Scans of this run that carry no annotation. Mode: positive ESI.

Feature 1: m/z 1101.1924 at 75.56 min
'549.827': 4
'565.625': 4
'643.780': 4
'674.337': 7
'677.863': 4
'727.072': 4
'801.198': 4
'802.041': 6
'811.213': 8
'817.018': 4
'822.326': 10
'827.871': 4
'835.040': 5
'846.094': 4
'919.008': 4
'945.277': 4
'983.067': 5
'1003.195': 4
'1012.007': 4
'1017.174': 5
'1020.909': 5
'1029.327': 5
'1038.389': 8
'1041.208': 11
'1042.040': 10
'1043.109': 8
'1045.294': 4
'1048.382': 33
'1052.501': 5
'1057.037': 6
'1059.523': 8
'1064.160': 5
'1066.301': 57
'1070.777': 4
'1083.232': 87
'1084.338': 100

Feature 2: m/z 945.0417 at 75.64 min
'676.594': 1
'885.239': 2
'886.247': 2
'887.264': 1
'899.118': 2
'926.228': 4
'927.298': 22
'928.178': 100

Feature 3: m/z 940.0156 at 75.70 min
'519.669': 7
'533.712': 7
'547.876': 7
'561.703': 6
'575.823': 6
'589.741': 4
'603.859': 6
'616.850': 4
'617.830': 5
'631.741': 9
'642.916': 9
'643.845': 7
'645.938': 8
'659.971': 5
'670.947': 5
'671.989': 11
'672.899': 6
'673.977': 5
'687.921': 8
'715.891': 7
'730.118': 6
'744.066': 7
'757.897': 6
'772.055': 7
'786.016': 7
'842.126': 5
'870.076': 9
'879.869': 8
'880.997': 5
'882.023': 5
'884.163': 6
'897.117': 6
'911.216': 8
'913.211': 48
'922.109': 100
'923.068': 23

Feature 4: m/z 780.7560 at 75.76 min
'92.950': 8
'106.903': 11
'109.101': 14
'175.044': 9
'177.982': 9
'184.073': 100
'227.201': 13
'257.118': 8
'282.887': 8
'332.298': 9
'337.840': 9
'344.769': 9
'389.302': 20
'536.587': 10
'597.489': 14
'673.131': 9
'686.045': 9
'753.417': 10

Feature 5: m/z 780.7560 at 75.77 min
'184.126': 13
'330.400': 10
'364.435': 6
'389.470': 29
'509.603': 11
'515.278': 7
'521.710': 6
'553.418': 9
'574.566': 11
'597.639': 7
'600.621': 6
'623.559': 7
'624.548': 8
'625.695': 8
'639.760': 44
'656.759': 14
'663.398': 17
'682.905': 13
'691.596': 9
'693.742': 10
'703.438': 7
'704.811': 10
'706.775': 7
'708.697': 8
'720.920': 37
'721.843': 23
'722.666': 24
'736.775': 9
'737.808': 11
'738.810': 7
'744.636': 15
'745.815': 68
'750.598': 7
'762.846': 100
'763.750': 84
'764.520': 17

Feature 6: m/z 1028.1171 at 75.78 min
'109.101': 34
'112.856': 30
'123.117': 42
'149.845': 28
'162.806': 28
'184.073': 100
'262.221': 33
'267.751': 28
'303.901': 42
'362.435': 29
'422.226': 35
'436.363': 30
'553.755': 31
'563.759': 32
'592.450': 33
'721.925': 38
'974.448': 32
'1021.049': 31

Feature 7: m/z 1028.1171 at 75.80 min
'272.103': 5
'370.324': 8
'502.297': 3
'505.679': 4
'509.753': 4
'547.700': 5
'566.762': 4
'592.679': 4
'643.031': 5
'650.914': 10
'717.692': 4
'756.975': 7
'761.137': 3
'774.777': 4
'781.686': 7
'803.792': 3
'814.922': 6
'820.703': 3
'845.911': 4
'857.152': 4
'875.524': 4
'907.095': 3
'916.916': 5
'966.100': 5
'969.170': 12
'972.085': 4
'973.187': 4
'982.236': 4
'985.098': 11
'993.356': 14
'994.237': 11
'999.092': 18
'1009.864': 5
'1011.126': 86
'1012.312': 100
'1013.122': 5

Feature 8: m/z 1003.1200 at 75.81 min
'106.864': 28
'106.903': 38
'127.021': 31
'175.785': 39
'184.073': 100
'257.881': 24
'282.808': 33
'546.340': 26
'754.362': 36
'761.194': 32
'817.675': 30
'904.959': 64

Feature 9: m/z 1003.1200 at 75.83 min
'221.174': 5
'227.104': 6
'298.368': 8
'342.359': 6
'566.787': 5
'623.732': 5
'624.779': 5
'627.728': 6
'636.014': 5
'643.005': 8
'653.691': 5
'655.934': 5
'674.872': 5
'731.019': 6
'739.400': 5
'757.800': 5
'758.903': 6
'787.326': 4
'836.798': 4
'873.244': 7
'874.222': 12
'889.762': 5
'903.955': 4
'906.178': 10
'907.734': 5
'926.244': 5
'938.563': 5
'943.048': 17
'943.938': 12
'945.767': 4
'967.213': 6
'968.329': 9
'985.206': 100
'986.268': 97
'987.127': 5
'993.564': 6

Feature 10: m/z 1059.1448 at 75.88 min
'99.019': 40
'106.012': 59
'174.845': 38
'176.170': 44
'201.127': 100
'255.821': 39
'303.151': 38
'312.293': 40
'379.265': 42
'542.397': 44
'966.295': 43

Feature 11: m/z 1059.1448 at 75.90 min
'1006.253': 2
'1023.161': 1
'1024.277': 2
'1041.229': 7
'1042.309': 100
'1043.318': 2

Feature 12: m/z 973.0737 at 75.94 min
'251.253': 1
'296.341': 1
'604.965': 2
'613.153': 1
'619.701': 1
'632.858': 3
'650.610': 1
'660.600': 2
'662.724': 1
'670.851': 1
'672.006': 2
'680.204': 1
'688.752': 2
'690.573': 2
'699.727': 1
'705.726': 1
'832.066': 1
'855.084': 1
'866.938': 1
'887.220': 1
'896.944': 2
'900.120': 1
'913.177': 3
'914.041': 4
'914.804': 1
'929.275': 2
'936.783': 3
'938.147': 7
'939.073': 2
'940.711': 2
'941.716': 2
'942.755': 2
'944.327': 2
'955.097': 35
'956.261': 100
'957.148': 1

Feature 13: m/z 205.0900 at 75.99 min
'95.116': 6
'104.108': 4
'107.110': 7
'117.092': 7
'121.105': 51
'135.125': 43
'143.141': 16
'144.132': 13
'149.062': 70
'159.163': 15
'161.129': 6
'164.043': 4
'164.843': 7
'177.201': 28
'187.166': 100
'188.109': 19
'191.203': 4

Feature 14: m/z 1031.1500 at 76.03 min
'98.078': 49
'106.904': 66
'113.033': 57
'119.042': 63
'166.081': 61
'174.034': 55
'184.925': 55
'209.849': 69
'210.083': 58
'251.270': 61
'259.914': 61
'346.123': 55
'346.155': 60
'625.431': 62
'665.828': 68
'892.953': 57
'966.649': 66
'1013.060': 100

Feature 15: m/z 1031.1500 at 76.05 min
'286.336': 3
'300.348': 3
'356.442': 5
'392.391': 3
'456.526': 3
'464.559': 3
'481.515': 4
'483.740': 3
'490.494': 4
'554.490': 3
'592.754': 3
'614.510': 4
'623.773': 3
'639.649': 4
'722.938': 4
'727.197': 4
'763.976': 4
'793.219': 4
'807.271': 5
'875.616': 8
'907.079': 3
'919.855': 3
'934.239': 9
'951.455': 5
'953.506': 6
'970.928': 13
'975.243': 7
'987.132': 4
'999.189': 11
'1001.140': 7
'1003.275': 6
'1011.928': 7
'1013.259': 89
'1014.241': 100
'1015.087': 7
'1029.159': 3

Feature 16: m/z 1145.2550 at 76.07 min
'309.141': 10
'401.376': 8
'517.477': 9
'536.584': 11
'602.958': 18
'679.849': 9
'725.164': 24
'727.988': 10
'751.893': 13
'777.893': 28
'791.910': 10
'796.740': 10
'810.636': 12
'822.912': 9
'865.044': 12
'892.035': 13
'892.901': 13
'893.587': 10
'899.727': 18
'910.830': 12
'938.322': 10
'1001.993': 8
'1019.966': 32
'1025.739': 12
'1033.512': 19
'1055.073': 17
'1057.113': 11
'1065.313': 10
'1073.277': 11
'1085.243': 53
'1089.262': 13
'1105.244': 11
'1113.443': 21
'1127.484': 100
'1128.352': 46
'1143.418': 10

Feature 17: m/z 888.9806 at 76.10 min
'184.073': 1
'268.299': 1
'272.294': 3
'282.315': 1
'296.330': 3
'300.325': 11
'310.346': 1
'324.361': 2
'328.357': 10
'338.377': 2
'352.393': 4
'356.388': 16
'384.418': 1
'870.971': 5
'888.981': 100

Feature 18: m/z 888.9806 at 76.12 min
'272.302': 5
'356.438': 60
'357.441': 9
'871.135': 100
'872.139': 56

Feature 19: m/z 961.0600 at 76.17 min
'633.776': 7
'646.889': 10
'647.945': 27
'648.902': 9
'925.997': 33
'942.299': 74
'943.403': 76
'944.190': 100

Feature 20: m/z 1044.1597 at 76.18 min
'106.904': 100
'127.032': 58
'133.032': 64
'167.074': 65
'180.190': 68
'184.073': 86
'320.134': 58
'373.284': 57
'398.148': 71
'419.294': 60
'495.251': 66
'611.755': 76
'699.659': 59
'727.466': 74
'848.029': 64
'947.676': 77

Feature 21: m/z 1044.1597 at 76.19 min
'373.103': 6
'492.772': 6
'504.517': 6
'560.803': 7
'679.742': 6
'689.812': 9
'692.167': 7
'695.881': 8
'722.155': 10
'778.998': 9
'789.172': 8
'792.692': 8
'856.197': 7
'872.965': 12
'911.358': 7
'915.077': 8
'921.115': 11
'921.960': 6
'969.342': 12
'976.508': 7
'985.048': 10
'986.001': 11
'992.711': 10
'999.264': 12
'1000.129': 17
'1001.034': 6
'1002.966': 15
'1003.711': 8
'1009.498': 22
'1010.322': 7
'1013.536': 11
'1017.039': 6
'1027.382': 83
'1028.259': 100
'1028.974': 25
'1036.692': 17

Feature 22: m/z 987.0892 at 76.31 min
'295.341': 1
'356.411': 2
'605.631': 2
'647.005': 1
'674.899': 2
'676.054': 1
'678.711': 2
'686.981': 1
'687.899': 2
'702.982': 2
'866.154': 1
'902.611': 1
'915.166': 1
'927.000': 1
'941.323': 1
'951.070': 1
'952.085': 2
'958.314': 2
'968.585': 12
'969.459': 24
'970.246': 100
'970.917': 4

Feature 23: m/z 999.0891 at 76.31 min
'95.086': 3
'97.101': 3
'109.100': 3
'123.117': 3
'124.102': 2
'132.157': 2
'134.997': 2
'159.104': 2
'184.073': 3
'271.215': 2
'288.196': 2
'339.082': 2
'365.845': 2
'375.829': 2
'415.900': 2
'463.194': 2
'524.779': 2
'554.418': 2
'568.962': 2
'609.872': 2
'713.341': 2
'999.086': 100

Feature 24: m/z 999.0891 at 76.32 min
'463.515': 5
'529.609': 5
'616.792': 3
'674.940': 4
'689.034': 3
'691.012': 3
'701.494': 3
'712.942': 4
'731.031': 3
'732.810': 7
'743.779': 3
'747.231': 6
'760.805': 3
'787.024': 3
'800.207': 6
'802.857': 4
'823.999': 5
'828.576': 3
'863.876': 5
'897.017': 3
'909.234': 3
'912.404': 4
'936.975': 3
'938.982': 7
'940.599': 12
'953.188': 6
'955.166': 5
'957.485': 9
'963.373': 6
'964.220': 38
'967.186': 6
'969.399': 8
'971.286': 5
'972.334': 4
'981.147': 94
'982.220': 100

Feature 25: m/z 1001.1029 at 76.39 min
'578.053': 3
'603.429': 3
'604.611': 5
'614.831': 3
'616.551': 4
'642.918': 4
'645.099': 4
'645.829': 4
'664.919': 3
'674.923': 6
'686.552': 3
'689.836': 5
'701.807': 7
'716.919': 7
'771.124': 3
'794.931': 4
'808.030': 4
'810.894': 4
'901.360': 3
'903.058': 3
'913.252': 4
'926.661': 4
'927.495': 6
'940.919': 4
'941.928': 10
'943.147': 11
'956.512': 3
'957.132': 5
'964.950': 5
'966.255': 19
'967.434': 9
'968.712': 3
'973.350': 5
'983.077': 73
'984.246': 100
'996.630': 4

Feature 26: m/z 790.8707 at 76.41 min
'184.073': 15
'185.076': 3
'282.314': 3
'300.325': 100
'328.356': 2
'338.377': 16
'534.596': 2
'660.737': 2
'702.782': 2
'790.875': 18

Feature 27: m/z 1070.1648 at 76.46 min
'237.121': 5
'298.124': 5
'435.158': 7
'641.682': 5
'659.894': 9
'675.052': 7
'715.926': 13
'744.602': 5
'770.972': 6
'771.910': 7
'775.027': 7
'781.908': 7
'817.004': 7
'818.936': 7
'835.238': 7
'882.631': 5
'896.219': 5
'897.847': 5
'901.542': 13
'923.705': 5
'934.899': 5
'945.235': 6
'978.164': 5
'1010.935': 11
'1013.098': 18
'1021.416': 7
'1028.628': 11
'1029.365': 6
'1035.171': 13
'1036.251': 14
'1039.180': 11
'1040.361': 8
'1041.395': 19
'1053.244': 95
'1054.336': 100
'1055.108': 5

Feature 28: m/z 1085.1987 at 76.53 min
'285.171': 4
'426.399': 4
'572.788': 5
'574.760': 4
'698.934': 7
'755.223': 5
'760.902': 4
'788.189': 9
'799.915': 8
'813.033': 5
'832.758': 14
'833.698': 5
'858.003': 5
'869.774': 5
'886.750': 6
'894.028': 4
'911.956': 7
'915.232': 7
'923.165': 6
'927.288': 6
'983.424': 4
'987.228': 7
'1011.528': 10
'1025.325': 6
'1032.410': 11
'1034.430': 4
'1044.908': 5
'1049.377': 26
'1050.390': 47
'1052.800': 5
'1053.605': 6
'1055.343': 9
'1057.216': 6
'1065.560': 4
'1067.306': 100
'1068.344': 81

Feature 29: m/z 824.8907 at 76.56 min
'823.880': 26
'824.348': 1
'824.420': 1
'824.493': 1
'824.561': 1
'824.634': 1
'824.891': 100
'825.138': 1
'825.208': 1
'825.280': 1
'825.351': 1

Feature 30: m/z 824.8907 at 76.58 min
'551.630': 100
'807.948': 36

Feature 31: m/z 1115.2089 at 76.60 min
'369.398': 12
'374.223': 13
'516.697': 9
'542.763': 16
'546.771': 8
'575.959': 13
'576.867': 7
'580.706': 11
'606.731': 8
'654.044': 9
'775.852': 9
'805.674': 8
'815.183': 8
'818.867': 9
'825.271': 12
'843.079': 11
'861.929': 27
'863.683': 10
'873.779': 13
'879.002': 9
'881.785': 9
'945.709': 12
'955.701': 9
'983.053': 9
'990.222': 7
'1041.694': 20
'1054.858': 13
'1056.065': 9
'1056.938': 13
'1059.350': 12
'1076.309': 7
'1076.990': 11
'1096.921': 20
'1097.525': 100
'1098.353': 46
'1106.788': 18

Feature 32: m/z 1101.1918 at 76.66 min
'95.083': 6
'97.093': 7
'98.044': 6
'123.118': 10
'201.128': 11
'246.103': 8
'255.870': 8
'359.069': 6
'428.188': 6
'607.216': 7
'675.795': 9
'728.214': 7
'734.512': 8
'1086.526': 9
'1101.181': 100

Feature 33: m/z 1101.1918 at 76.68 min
'1041.604': 1
'1048.476': 2
'1066.329': 2
'1083.185': 6
'1084.335': 100
'1085.144': 2

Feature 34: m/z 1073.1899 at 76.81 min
'409.145': 4
'439.109': 3
'461.409': 3
'498.455': 3
'516.501': 3
'565.634': 3
'605.768': 3
'632.720': 4
'644.809': 4
'663.181': 4
'676.933': 3
'704.791': 4
'717.017': 8
'758.109': 3
'783.084': 6
'816.973': 3
'839.736': 4
'870.945': 4
'872.208': 4
'889.907': 5
'894.281': 3
'897.253': 5
'901.632': 3
'905.445': 3
'923.174': 6
'931.323': 3
'956.970': 3
'986.108': 4
'998.706': 3
'1013.314': 15
'1014.049': 8
'1038.692': 4
'1041.581': 6
'1044.455': 5
'1055.133': 50
'1056.217': 100

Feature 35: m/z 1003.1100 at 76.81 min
'106.899': 19
'184.073': 100
'255.231': 20
'256.940': 23
'272.235': 31
'335.871': 23
'355.774': 28
'452.306': 24
'644.411': 25
'704.518': 22
'735.941': 24
'861.999': 24
'973.760': 19

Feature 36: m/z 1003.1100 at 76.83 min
'394.777': 5
'437.294': 6
'531.483': 5
'536.715': 6
'619.554': 5
'642.713': 6
'647.895': 5
'659.638': 11
'673.891': 5
'678.736': 7
'690.639': 6
'706.477': 5
'721.342': 6
'730.699': 6
'759.093': 5
'807.329': 9
'818.828': 7
'831.465': 6
'855.967': 5
'885.936': 5
'905.397': 9
'906.131': 20
'915.286': 10
'915.897': 6
'929.080': 7
'943.140': 30
'945.078': 9
'948.111': 6
'961.239': 8
'966.950': 7
'967.885': 13
'975.322': 9
'976.106': 5
'984.731': 19
'985.474': 100
'986.331': 59

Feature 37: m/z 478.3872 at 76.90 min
'111.147': 4
'124.001': 4
'151.172': 5
'164.122': 3
'267.273': 3
'305.102': 3
'320.002': 3
'323.208': 4
'361.233': 4
'371.226': 7
'379.136': 3
'381.406': 4
'386.362': 5
'401.387': 4
'404.489': 5
'407.437': 6
'409.367': 3
'416.431': 5
'417.417': 10
'418.373': 10
'419.420': 13
'420.475': 16
'421.170': 5
'432.451': 5
'433.454': 12
'434.500': 8
'436.324': 13
'437.430': 4
'442.244': 8
'443.404': 13
'447.672': 5
'448.716': 4
'450.438': 8
'459.507': 17
'460.433': 100
'461.343': 49

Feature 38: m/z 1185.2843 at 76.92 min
'403.467': 12
'479.425': 9
'486.589': 11
'501.599': 13
'512.863': 15
'549.624': 11
'550.770': 13
'609.771': 9
'638.799': 14
'718.906': 11
'742.794': 9
'794.918': 14
'806.862': 10
'817.006': 9
'834.070': 15
'858.031': 16
'891.592': 14
'979.367': 16
'1030.198': 11
'1042.693': 12
'1056.308': 13
'1091.191': 23
'1113.459': 16
'1115.216': 14
'1123.489': 10
'1127.335': 26
'1141.405': 22
'1142.347': 21
'1147.055': 13
'1150.286': 42
'1152.072': 9
'1155.801': 12
'1166.809': 33
'1167.506': 100
'1168.591': 93
'1177.600': 14

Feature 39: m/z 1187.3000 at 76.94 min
'389.431': 6
'492.689': 8
'578.702': 6
'580.757': 5
'590.706': 6
'605.695': 6
'669.692': 6
'742.642': 6
'822.673': 6
'838.927': 13
'893.272': 6
'904.962': 9
'916.107': 10
'921.144': 9
'964.015': 5
'965.104': 7
'1005.982': 9
'1019.276': 8
'1035.305': 5
'1052.698': 13
'1055.166': 7
'1059.217': 15
'1073.226': 7
'1085.061': 8
'1107.296': 12
'1126.288': 8
'1127.413': 14
'1129.612': 6
'1132.292': 11
'1133.005': 7
'1136.346': 8
'1157.338': 15
'1169.335': 100
'1170.509': 10
'1171.661': 5
'1185.317': 12

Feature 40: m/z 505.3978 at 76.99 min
'108.094': 5
'137.154': 5
'151.129': 6
'179.233': 5
'193.204': 6
'221.223': 6
'281.061': 21
'283.138': 22
'307.289': 6
'342.947': 5
'345.415': 4
'355.203': 4
'371.124': 4
'374.210': 4
'378.194': 4
'379.459': 4
'387.104': 5
'389.261': 5
'406.358': 4
'416.120': 6
'417.234': 18
'418.484': 4
'419.486': 5
'427.379': 7
'428.417': 5
'429.404': 13
'445.313': 25
'447.324': 24
'461.448': 5
'463.537': 7
'469.506': 22
'470.415': 7
'487.445': 100
'488.257': 29
'488.940': 7
'497.024': 37

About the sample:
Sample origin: Homo sapiens
Acquired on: LTQ Orbitrap Velos
This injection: time: 0 h; material: primary lung fibroblasts; treatment: mock infection (control); method: lipidomics LC-MS/MS, HSST3 column, positive mode
Title: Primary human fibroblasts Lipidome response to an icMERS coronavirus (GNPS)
